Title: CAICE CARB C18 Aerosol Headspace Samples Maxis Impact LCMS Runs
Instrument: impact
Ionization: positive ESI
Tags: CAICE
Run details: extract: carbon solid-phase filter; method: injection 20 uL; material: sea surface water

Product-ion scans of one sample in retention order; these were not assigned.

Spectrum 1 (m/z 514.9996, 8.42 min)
No.,Peak m/z,relative abundance
1,104.9933,27
2,117.9553,12
3,124.9387,11
4,135.0048,9
5,165.8814,12
6,184.8898,15
7,185.8871,17
8,186.9988,100
9,189.0016,12
10,240.1102,10
11,266.8918,12
12,269.0001,30
13,270.0033,9
14,284.9741,9
15,304.9811,12
16,316.9590,9
17,398.2654,11
18,513.3741,13

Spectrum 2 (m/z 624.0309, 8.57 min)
No.,Peak m/z,relative abundance
1,269.9333,3
2,270.9939,2
3,331.9539,3
4,349.9743,3
5,393.9698,3
6,395.9613,2
7,415.9660,3
8,455.9809,3
9,475.9993,5
10,477.9884,3
11,540.0077,15
12,558.0182,4
13,602.0470,2
14,622.0294,100
15,624.0333,4

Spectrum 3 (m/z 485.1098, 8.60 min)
No.,Peak m/z,relative abundance
1,124.1397,55
2,161.0307,41
3,184.8867,42
4,207.0345,54
5,208.0329,94
6,209.0298,63
7,217.1518,45
8,223.0655,75
9,224.0676,54
10,225.0512,74
11,227.0409,100
12,281.0459,62
13,282.0543,78
14,299.0576,55
15,301.0637,86
16,302.0542,44
17,320.8686,42
18,361.0239,51

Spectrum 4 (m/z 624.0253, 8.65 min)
No.,Peak m/z,relative abundance
1,186.9969,3
2,228.9887,2
3,274.9323,2
4,289.9399,2
5,290.0084,3
6,311.2882,2
7,393.9751,5
8,394.9899,2
9,415.9720,3
10,455.9796,3
11,475.9937,4
12,477.9880,6
13,540.0068,10
14,541.0079,2
15,558.0184,4
16,622.0298,100
17,624.0308,3

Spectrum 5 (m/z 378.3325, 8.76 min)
No.,Peak m/z,relative abundance
1,101.0582,10
2,129.9865,14
3,183.0028,12
4,186.8861,10
5,187.9996,11
6,191.0932,10
7,228.9951,11
8,235.9440,11
9,253.0202,13
10,271.9246,10
11,274.9365,10
12,308.1563,11
13,316.1594,11
14,364.1851,11
15,364.3331,8
16,372.7888,10
17,373.4609,9
18,378.3332,100

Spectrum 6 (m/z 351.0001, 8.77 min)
No.,Peak m/z,relative abundance
1,91.0020,14
2,104.9922,100
3,105.9966,9
4,123.1183,10
5,184.8911,22
6,185.8899,18
7,186.8942,7
8,186.9961,70
9,219.1697,9
10,247.1149,8
11,267.0055,8
12,268.9995,18
13,273.1458,9
14,276.8952,8
15,288.1754,6
16,297.9208,8
17,349.1865,12
18,349.2459,7

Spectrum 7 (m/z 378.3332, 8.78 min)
No.,Peak m/z,relative abundance
1,104.9934,8
2,122.0417,7
3,129.9853,7
4,133.0617,7
5,154.9745,7
6,162.9490,9
7,169.1292,7
8,186.9921,15
9,228.9921,7
10,256.8206,12
11,257.0468,7
12,257.1616,7
13,260.8708,6
14,284.0751,6
15,289.1517,8
16,334.2814,8
17,376.2461,6
18,378.3371,100

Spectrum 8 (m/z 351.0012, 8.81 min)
No.,Peak m/z,relative abundance
1,94.0125,9
2,104.9920,100
3,105.9966,21
4,184.0319,11
5,184.8918,25
6,184.9691,9
7,185.8898,13
8,186.9972,78
9,189.0098,9
10,203.8960,10
11,255.0614,9
12,265.8565,9
13,268.9942,37
14,270.0032,8
15,270.9549,9
16,326.1154,11
17,328.0358,13
18,328.9007,8

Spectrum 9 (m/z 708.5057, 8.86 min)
No.,Peak m/z,relative abundance
1,186.9958,7
2,217.0027,6
3,228.9831,9
4,229.9864,5
5,327.0794,6
6,439.2089,16
7,440.2157,8
8,495.2666,69
9,495.3284,6
10,496.2729,37
11,551.3284,100
12,552.3342,25
13,553.3394,7
14,607.3907,75
15,608.3920,27
16,609.3917,7
17,663.4533,54
18,664.4568,34

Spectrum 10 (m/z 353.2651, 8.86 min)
No.,Peak m/z,relative abundance
1,104.9927,100
2,135.0049,10
3,184.8918,11
4,186.8863,10
5,186.9968,96
6,187.9316,8
7,187.9971,6
8,210.1332,14
9,224.0870,6
10,225.8945,13
11,230.8950,9
12,256.9037,9
13,269.0024,20
14,270.0035,9
15,321.3216,11
16,324.1651,8
17,338.3411,11
18,351.3006,5

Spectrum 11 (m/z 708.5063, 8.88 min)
No.,Peak m/z,relative abundance
1,186.9938,8
2,228.9857,9
3,269.0048,8
4,439.2147,17
5,440.2118,6
6,495.2657,78
7,496.2691,23
8,497.2691,8
9,551.3300,78
10,552.3331,32
11,553.3409,10
12,607.3892,100
13,608.3941,57
14,609.3929,11
15,663.4536,83
16,664.4574,52
17,665.4570,18
18,666.4645,5

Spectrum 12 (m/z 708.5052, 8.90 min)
No.,Peak m/z,relative abundance
1,228.9856,10
2,439.2039,21
3,440.2102,6
4,495.2651,66
5,496.2679,26
6,497.2767,10
7,551.3293,100
8,551.4004,7
9,552.3323,34
10,553.3322,9
11,607.3892,74
12,608.3983,22
13,609.4002,7
14,663.4592,62
15,664.4547,40
16,664.5490,5
17,665.4602,6
18,665.4714,7

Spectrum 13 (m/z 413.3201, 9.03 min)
No.,Peak m/z,relative abundance
1,124.9369,10
2,147.1182,13
3,148.1160,9
4,161.1269,10
5,167.0079,9
6,184.8905,12
7,185.8900,11
8,201.1259,11
9,248.9727,15
10,252.1673,11
11,261.0671,14
12,302.1129,11
13,312.3036,9
14,331.0612,11
15,348.3329,10
16,369.1356,17
17,373.1541,9
18,413.3259,100

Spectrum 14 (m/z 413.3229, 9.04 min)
No.,Peak m/z,relative abundance
1,132.0022,11
2,171.9941,9
3,173.8848,8
4,178.1693,8
5,184.8887,13
6,227.1428,8
7,247.0030,9
8,266.8990,12
9,281.2809,11
10,310.3426,8
11,321.3149,12
12,332.0356,8
13,357.1619,10
14,369.1321,9
15,371.1676,9
16,373.1814,10
17,401.1326,10
18,413.3251,100

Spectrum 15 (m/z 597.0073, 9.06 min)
No.,Peak m/z,relative abundance
1,104.9929,35
2,184.8852,30
3,186.9982,89
4,188.0169,16
5,209.1256,17
6,211.9937,16
7,224.8885,19
8,240.7703,17
9,255.9390,17
10,266.8989,27
11,268.9987,100
12,269.0667,16
13,282.1350,15
14,309.3343,23
15,310.3170,44
16,387.8074,15
17,565.5681,17
18,595.4037,28

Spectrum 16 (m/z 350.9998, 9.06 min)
No.,Peak m/z,relative abundance
1,68.0931,16
2,104.9932,100
3,105.0161,10
4,105.9947,9
5,128.9515,12
6,156.1355,13
7,179.9626,12
8,184.8914,52
9,185.8911,11
10,186.9967,78
11,188.0016,9
12,188.0157,12
13,204.9995,12
14,228.9082,9
15,268.9993,21
16,305.1239,14
17,314.9271,11
18,327.0214,10

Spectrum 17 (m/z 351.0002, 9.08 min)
No.,Peak m/z,relative abundance
1,63.0409,12
2,66.9167,8
3,71.0086,12
4,104.9912,97
5,105.9997,21
6,123.1140,8
7,184.8930,14
8,184.9774,17
9,185.8807,8
10,186.9979,100
11,187.8904,9
12,203.0339,9
13,225.8825,10
14,247.9097,13
15,269.0028,33
16,314.1369,9
17,327.0284,9
18,349.1719,8

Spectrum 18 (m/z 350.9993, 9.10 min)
No.,Peak m/z,relative abundance
1,78.9511,4
2,104.9922,100
3,105.9964,6
4,107.9692,5
5,131.0941,4
6,137.0295,6
7,174.0864,5
8,183.9996,5
9,184.8898,26
10,185.8999,6
11,186.9992,55
12,187.9969,4
13,224.9658,4
14,230.9009,5
15,269.0029,13
16,290.1198,4
17,328.2232,4
18,349.2684,4

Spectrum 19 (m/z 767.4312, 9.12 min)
No.,Peak m/z,relative abundance
1,102.1285,18
2,104.9940,14
3,122.9840,9
4,195.1086,9
5,211.9873,9
6,268.9989,9
7,269.0278,15
8,293.9909,9
9,357.1461,8
10,380.9657,9
11,455.2262,9
12,530.8812,9
13,685.4330,100
14,685.5104,19
15,686.4393,64
16,687.4363,13
17,688.4476,9
18,726.4347,11

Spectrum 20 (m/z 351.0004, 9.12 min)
No.,Peak m/z,relative abundance
1,72.0582,12
2,104.9923,77
3,105.9927,11
4,106.9942,10
5,156.9891,9
6,161.1876,12
7,184.8896,40
8,184.9858,11
9,185.8919,17
10,186.9967,100
11,188.0000,16
12,219.1025,8
13,264.8595,8
14,268.9973,19
15,272.0040,13
16,293.1494,9
17,309.0233,9
18,311.8086,10

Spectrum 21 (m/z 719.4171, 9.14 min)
No.,Peak m/z,relative abundance
1,139.1142,3
2,159.0991,4
3,177.1146,3
4,186.9975,4
5,225.9129,2
6,228.9844,12
7,269.0045,6
8,308.1357,3
9,309.1285,7
10,368.9682,3
11,392.9872,3
12,405.7340,3
13,441.2395,4
14,475.1972,4
15,492.6830,3
16,552.3491,3
17,694.9752,3
18,719.4264,100

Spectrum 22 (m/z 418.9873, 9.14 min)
No.,Peak m/z,relative abundance
1,67.9899,10
2,104.9920,61
3,105.0471,9
4,149.0301,10
5,171.1452,8
6,172.9813,23
7,175.0290,15
8,184.9023,10
9,184.9805,11
10,186.9962,100
11,187.9948,10
12,188.2293,10
13,247.1345,11
14,254.9873,15
15,269.0019,14
16,291.1308,11
17,313.0074,9
18,417.3597,8

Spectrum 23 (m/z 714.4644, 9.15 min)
No.,Peak m/z,relative abundance
1,159.0754,47
2,219.1797,15
3,228.9892,26
4,307.1307,72
5,308.1289,32
6,325.1402,21
7,363.1904,20
8,473.1953,100
9,474.1923,34
10,496.2804,36
11,497.2697,15
12,498.2805,20
13,529.2534,16
14,530.2607,20
15,552.3441,17
16,553.3383,19
17,610.4123,15
18,666.4657,19

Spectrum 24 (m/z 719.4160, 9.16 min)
No.,Peak m/z,relative abundance
1,104.9960,9
2,147.0074,12
3,187.0062,9
4,224.8857,9
5,226.9001,9
6,242.0187,10
7,247.2030,11
8,268.9969,15
9,280.9541,9
10,307.1276,10
11,308.8815,14
12,363.0067,9
13,418.2290,9
14,448.8000,12
15,474.9973,10
16,621.4179,9
17,650.9119,9
18,719.4252,100

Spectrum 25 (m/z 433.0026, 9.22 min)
No.,Peak m/z,relative abundance
1,99.0749,7
2,104.9917,100
3,128.9561,9
4,161.0159,9
5,179.1394,7
6,184.8917,35
7,186.9966,91
8,188.9719,10
9,205.1847,8
10,208.8871,7
11,228.9896,8
12,266.8892,13
13,269.0032,13
14,269.0092,18
15,270.0136,7
16,311.3031,9
17,371.2555,7
18,431.1826,12

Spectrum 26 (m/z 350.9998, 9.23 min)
No.,Peak m/z,relative abundance
1,95.0878,7
2,104.9926,100
3,105.9964,9
4,106.9963,8
5,166.0636,9
6,184.8916,71
7,184.9843,9
8,185.8917,7
9,186.8974,11
10,186.9967,87
11,188.0055,9
12,188.0655,10
13,191.0029,8
14,211.9910,7
15,213.1507,7
16,268.9996,29
17,348.2033,7
18,349.3099,8

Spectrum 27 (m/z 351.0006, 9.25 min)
No.,Peak m/z,relative abundance
1,48.9784,8
2,104.9064,10
3,104.9919,100
4,105.1306,11
5,105.9969,18
6,106.9695,11
7,145.0226,11
8,184.8923,58
9,185.8885,9
10,186.9977,66
11,188.0010,10
12,207.8739,10
13,267.1296,12
14,268.9995,45
15,284.9009,10
16,302.8671,10
17,303.2999,12
18,337.0219,10

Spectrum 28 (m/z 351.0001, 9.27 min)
No.,Peak m/z,relative abundance
1,104.9926,99
2,105.1123,11
3,106.8997,8
4,107.9653,18
5,129.9993,11
6,172.9762,11
7,182.8581,10
8,182.8985,11
9,184.8921,89
10,184.9835,10
11,185.8963,10
12,186.8839,15
13,186.9977,100
14,188.0068,7
15,213.0057,8
16,225.8872,14
17,250.1068,12
18,268.9997,17

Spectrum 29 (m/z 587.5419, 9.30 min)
No.,Peak m/z,relative abundance
1,128.9541,5
2,133.0875,5
3,148.9500,4
4,153.1241,5
5,177.1200,5
6,188.9777,5
7,259.8831,4
8,266.8831,5
9,268.9946,5
10,357.2380,5
11,375.1089,4
12,416.8847,4
13,447.0206,5
14,479.3262,5
15,529.4076,4
16,585.4324,4
17,585.5376,6
18,587.5464,100

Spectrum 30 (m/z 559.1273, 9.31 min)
No.,Peak m/z,relative abundance
1,186.9966,13
2,207.0375,19
3,223.0659,11
4,225.0647,20
5,226.0515,11
6,227.0448,13
7,228.9847,13
8,268.9987,11
9,283.0521,13
10,286.0217,11
11,287.0140,19
12,301.0612,20
13,355.0759,10
14,356.0701,13
15,357.0695,29
16,358.0711,19
17,359.0676,23
18,559.1302,100

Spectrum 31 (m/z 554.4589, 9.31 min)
No.,Peak m/z,relative abundance
1,207.0333,46
2,223.0670,85
3,224.0663,32
4,225.0478,39
5,226.0418,17
6,228.9859,18
7,267.0006,33
8,281.0539,64
9,282.0521,24
10,285.0120,35
11,286.0119,28
12,299.0647,62
13,300.0633,22
14,301.0608,21
15,355.0730,100
16,356.0759,51
17,357.0739,31
18,371.1041,36

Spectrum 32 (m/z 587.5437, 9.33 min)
No.,Peak m/z,relative abundance
1,115.0772,10
2,188.0002,7
3,265.1737,7
4,269.0084,8
5,270.9950,6
6,299.0741,7
7,300.9049,7
8,301.2224,9
9,315.0829,9
10,319.6847,7
11,356.0620,6
12,374.1504,7
13,426.2093,6
14,494.7198,6
15,565.9427,7
16,567.4724,7
17,569.0550,8
18,587.5510,100

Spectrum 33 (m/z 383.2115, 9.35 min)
No.,Peak m/z,relative abundance
1,104.8760,7
2,104.9962,11
3,152.9740,8
4,184.8889,9
5,213.1451,6
6,241.0455,8
7,243.0657,6
8,244.8516,10
9,255.1893,7
10,268.9955,7
11,301.1741,7
12,301.2132,100
13,302.2120,17
14,303.2148,9
15,312.1286,9
16,343.1241,6
17,369.1345,16
18,370.1456,7

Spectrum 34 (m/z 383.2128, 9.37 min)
No.,Peak m/z,relative abundance
1,104.9930,7
2,129.9881,5
3,184.8886,13
4,185.8904,8
5,186.9928,5
6,194.9978,7
7,205.9434,8
8,207.7537,5
9,240.9159,6
10,261.0805,7
11,279.3402,6
12,301.2128,100
13,302.2146,34
14,303.1721,8
15,303.2240,12
16,310.3079,5
17,324.1696,7
18,343.1719,7

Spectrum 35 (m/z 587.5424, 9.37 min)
No.,Peak m/z,relative abundance
1,111.1164,9
2,136.0957,7
3,155.1039,8
4,188.0003,9
5,188.9722,7
6,200.8698,8
7,251.1521,7
8,268.9955,8
9,283.2724,8
10,343.1388,7
11,355.9308,8
12,357.1435,7
13,371.1617,10
14,385.1967,8
15,389.3055,8
16,529.8885,9
17,585.3889,9
18,587.5502,100

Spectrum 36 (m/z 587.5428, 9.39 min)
No.,Peak m/z,relative abundance
1,137.1322,4
2,175.0274,6
3,184.8993,6
4,186.9709,5
5,191.0634,4
6,201.1403,5
7,219.1114,5
8,251.9656,5
9,260.9678,4
10,268.9966,12
11,300.9048,7
12,347.7805,5
13,366.8481,5
14,471.1847,6
15,475.1944,5
16,584.3929,5
17,585.3788,5
18,587.5463,100

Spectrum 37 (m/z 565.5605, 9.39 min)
No.,Peak m/z,relative abundance
1,129.9834,12
2,187.0021,15
3,188.0001,15
4,227.2298,14
5,268.9960,14
6,275.0890,13
7,282.1654,15
8,282.2829,68
9,283.2787,28
10,299.3034,17
11,309.3253,21
12,310.3151,100
13,311.3225,27
14,327.3397,17
15,327.3887,14
16,483.1819,13
17,545.4865,14
18,547.9135,14

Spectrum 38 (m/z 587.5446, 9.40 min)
No.,Peak m/z,relative abundance
1,128.9584,5
2,155.9617,6
3,177.0589,6
4,203.0341,5
5,211.9852,6
6,229.0197,5
7,246.9342,6
8,262.9889,5
9,282.1118,5
10,336.9488,6
11,347.3170,5
12,359.8765,5
13,523.8037,5
14,541.4347,5
15,559.3293,6
16,576.3638,5
17,584.8926,5
18,587.5451,100

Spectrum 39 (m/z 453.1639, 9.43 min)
No.,Peak m/z,relative abundance
1,117.8972,12
2,158.9658,11
3,162.9927,13
4,173.0833,10
5,189.1305,14
6,198.8455,13
7,209.9749,12
8,223.9028,9
9,242.8470,9
10,301.2152,10
11,348.3003,9
12,367.1938,12
13,369.1667,9
14,371.1678,100
15,372.1695,36
16,373.1699,21
17,409.3465,10
18,411.1872,12

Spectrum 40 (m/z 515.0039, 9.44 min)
No.,Peak m/z,relative abundance
1,104.9920,38
2,117.9361,6
3,129.9902,6
4,144.9868,6
5,184.8921,18
6,185.8928,7
7,186.9975,100
8,188.0016,13
9,266.8911,9
10,269.0000,44
11,270.0073,9
12,349.9013,11
13,366.8131,7
14,406.3349,8
15,429.3209,11
16,472.3631,7
17,473.3130,10
18,495.1931,8

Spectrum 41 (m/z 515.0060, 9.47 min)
No.,Peak m/z,relative abundance
1,104.9934,17
2,184.8910,22
3,185.8903,15
4,186.9969,100
5,188.0010,14
6,189.0440,8
7,219.0349,8
8,254.9878,8
9,266.8930,11
10,267.8963,8
11,268.9999,63
12,285.8921,10
13,346.7934,8
14,346.8764,8
15,348.9021,8
16,350.0204,7
17,371.1693,12
18,512.2902,8

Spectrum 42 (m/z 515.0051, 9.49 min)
No.,Peak m/z,relative abundance
1,104.9923,27
2,126.8916,6
3,130.1559,9
4,134.1033,5
5,184.8904,20
6,185.8911,8
7,186.8813,6
8,186.9964,100
9,188.0060,8
10,251.2435,5
11,266.8988,17
12,269.0005,28
13,270.0060,6
14,321.1584,6
15,337.0623,6
16,339.1574,7
17,371.1619,10
18,431.0962,6

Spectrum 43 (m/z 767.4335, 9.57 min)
No.,Peak m/z,relative abundance
1,102.1258,11
2,103.1295,12
3,104.9899,8
4,107.0888,8
5,128.9538,9
6,184.8911,8
7,268.9951,7
8,350.8837,10
9,371.1504,8
10,381.0860,8
11,428.0170,9
12,605.1473,9
13,678.9429,9
14,685.4354,100
15,686.4423,41
16,687.4628,41
17,689.0424,8
18,749.6799,8

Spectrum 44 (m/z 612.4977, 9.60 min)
No.,Peak m/z,relative abundance
1,133.0839,29
2,147.0671,30
3,186.9982,28
4,221.0806,51
5,226.2715,28
6,239.0938,48
7,281.2923,42
8,281.3162,32
9,282.2822,61
10,283.2877,38
11,299.3078,47
12,309.3322,49
13,310.3137,100
14,327.3377,45
15,355.0688,31
16,371.2442,33
17,418.9937,33
18,565.5665,41

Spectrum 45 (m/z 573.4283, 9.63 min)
No.,Peak m/z,relative abundance
1,104.9929,16
2,129.9834,6
3,133.0873,9
4,184.8872,27
5,185.9038,6
6,186.9937,13
7,193.1111,8
8,200.9316,6
9,208.1664,7
10,217.0792,8
11,246.9561,7
12,266.9003,17
13,268.9946,10
14,349.9644,7
15,385.1651,6
16,495.3521,7
17,570.3787,6
18,573.4368,100

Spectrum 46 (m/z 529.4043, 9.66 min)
No.,Peak m/z,relative abundance
1,104.9920,7
2,106.9963,6
3,127.1044,7
4,185.8867,6
5,186.9991,18
6,263.2375,7
7,268.9975,7
8,279.9718,7
9,283.1684,7
10,284.8221,7
11,284.9514,6
12,325.8290,8
13,347.9994,8
14,367.2283,8
15,411.3607,6
16,458.9207,6
17,527.3627,8
18,529.4100,100

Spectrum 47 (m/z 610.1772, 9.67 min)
No.,Peak m/z,relative abundance
1,147.0703,23
2,149.0463,27
3,239.0963,31
4,266.9992,33
5,281.3034,21
6,282.2804,47
7,283.0497,21
8,285.0134,44
9,299.0636,30
10,310.3086,35
11,327.3390,20
12,355.0731,100
13,356.0754,33
14,357.0688,48
15,400.9904,20
16,415.0469,30
17,529.4069,22
18,565.5738,31

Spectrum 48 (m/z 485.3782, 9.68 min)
No.,Peak m/z,relative abundance
1,140.9754,5
2,154.9971,5
3,184.8917,12
4,202.0634,4
5,224.9811,4
6,236.9933,4
7,254.9762,5
8,269.0016,6
9,323.1853,4
10,324.8712,5
11,343.1236,4
12,344.8348,4
13,371.3320,4
14,410.3931,5
15,425.2692,5
16,441.2118,4
17,453.7677,4
18,485.3840,100

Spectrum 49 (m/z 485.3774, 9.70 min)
No.,Peak m/z,relative abundance
1,183.1082,13
2,184.8904,21
3,186.9948,12
4,202.9379,10
5,225.0707,11
6,228.9777,11
7,232.9637,10
8,268.9868,10
9,284.8573,11
10,310.3216,10
11,323.1568,13
12,366.8130,12
13,372.2371,11
14,402.9507,11
15,446.1922,10
16,483.2999,10
17,483.3792,10
18,485.3793,100

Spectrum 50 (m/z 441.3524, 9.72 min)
No.,Peak m/z,relative abundance
1,97.0389,12
2,104.9877,9
3,129.9904,11
4,173.9821,8
5,175.0170,11
6,182.9604,10
7,185.8850,10
8,186.9955,10
9,197.0357,10
10,224.8771,9
11,225.8652,13
12,280.9478,9
13,282.2826,10
14,357.1624,11
15,359.1461,9
16,398.1635,10
17,439.2807,10
18,441.3569,100

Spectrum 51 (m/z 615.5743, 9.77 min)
No.,Peak m/z,relative abundance
1,104.9926,22
2,133.0895,15
3,184.8887,13
4,221.0848,17
5,247.1403,15
6,282.3021,13
7,283.0524,24
8,299.0546,14
9,301.0657,18
10,351.2002,14
11,357.0780,21
12,385.1842,14
13,388.9948,15
14,395.8726,15
15,417.0462,16
16,418.0336,15
17,467.1854,15
18,615.5828,100

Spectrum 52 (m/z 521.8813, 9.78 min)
No.,Peak m/z,relative abundance
1,91.9148,52
2,104.9878,50
3,173.1590,53
4,184.8950,91
5,186.9979,50
6,233.1761,100
7,233.2095,67
8,269.0015,53
9,270.0789,57
10,285.2847,78
11,337.1932,51
12,346.8390,53
13,385.1767,58
14,387.2791,56
15,506.0930,58
16,506.2183,50
17,518.3068,58
18,519.2642,91

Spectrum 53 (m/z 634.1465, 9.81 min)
No.,Peak m/z,relative abundance
1,147.0693,27
2,184.8870,30
3,225.0619,39
4,226.0665,31
5,268.9981,42
6,269.0348,32
7,283.0555,28
8,287.0117,61
9,299.1005,31
10,344.0144,34
11,357.0677,76
12,358.0756,39
13,359.0494,31
14,360.9796,28
15,385.1797,78
16,433.0941,35
17,632.4725,30
18,634.1538,100

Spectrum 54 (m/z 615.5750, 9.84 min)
No.,Peak m/z,relative abundance
1,140.1126,11
2,184.8871,23
3,186.9933,13
4,217.1055,11
5,228.2019,12
6,251.1770,11
7,282.2755,11
8,300.0602,13
9,307.2954,13
10,311.3137,20
11,356.0720,18
12,371.1580,18
13,384.9348,10
14,446.8098,12
15,450.3896,13
16,612.9212,11
17,613.5926,12
18,615.5797,100

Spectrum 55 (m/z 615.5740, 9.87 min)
No.,Peak m/z,relative abundance
1,144.0760,14
2,153.1313,13
3,177.1225,14
4,188.1038,13
5,268.0308,12
6,270.0073,16
7,282.0453,14
8,283.0648,15
9,309.8771,14
10,347.8215,13
11,371.1755,28
12,376.0952,15
13,385.1653,16
14,405.0213,16
15,531.4091,13
16,576.3977,12
17,612.8281,14
18,615.5788,100

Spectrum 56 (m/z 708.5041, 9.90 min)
No.,Peak m/z,relative abundance
1,439.2071,25
2,495.2681,78
3,496.2749,34
4,497.2758,9
5,551.3312,100
6,552.3391,44
7,553.3370,7
8,607.3922,86
9,608.3969,34
10,609.4000,19
11,663.4572,90
12,663.5387,5
13,664.4619,68
14,664.5651,6
15,665.4680,18
16,666.4638,6
17,705.5040,5
18,708.5086,6

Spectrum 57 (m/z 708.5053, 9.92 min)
No.,Peak m/z,relative abundance
1,383.1393,8
2,439.2059,19
3,440.2083,4
4,495.2685,77
5,496.2723,27
6,497.2760,8
7,551.3326,99
8,552.3353,35
9,553.3416,7
10,607.3931,100
11,608.3972,38
12,609.4009,4
13,610.4133,3
14,663.4567,75
15,664.4583,47
16,665.4591,7
17,705.5186,4
18,706.5540,3

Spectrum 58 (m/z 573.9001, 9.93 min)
No.,Peak m/z,relative abundance
1,105.0009,100
2,133.0841,44
3,139.1283,33
4,166.0936,42
5,177.1125,52
6,184.8887,50
7,211.9884,35
8,266.1754,34
9,269.8671,32
10,329.2367,33
11,345.2145,35
12,406.0748,33
13,438.8766,29
14,467.1920,33
15,498.2959,45
16,507.2937,32
17,527.1595,31
18,533.4055,39

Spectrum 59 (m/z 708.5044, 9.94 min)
No.,Peak m/z,relative abundance
1,371.1523,4
2,439.2083,22
3,439.2538,3
4,440.2149,4
5,495.2673,93
6,496.2725,30
7,496.3400,4
8,497.2780,6
9,551.3287,70
10,552.3318,35
11,553.3336,10
12,607.3905,100
13,608.3918,27
14,609.3972,6
15,663.4562,73
16,664.4575,37
17,664.5445,4
18,665.4658,10

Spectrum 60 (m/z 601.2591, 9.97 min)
No.,Peak m/z,relative abundance
1,77.9051,2
2,104.9948,2
3,187.0089,2
4,227.2027,2
5,345.2412,2
6,357.1431,3
7,358.1510,2
8,502.2847,2
9,519.2634,100
10,520.2657,31
11,521.2735,12
12,521.3251,2
13,596.4576,2
14,599.4827,3
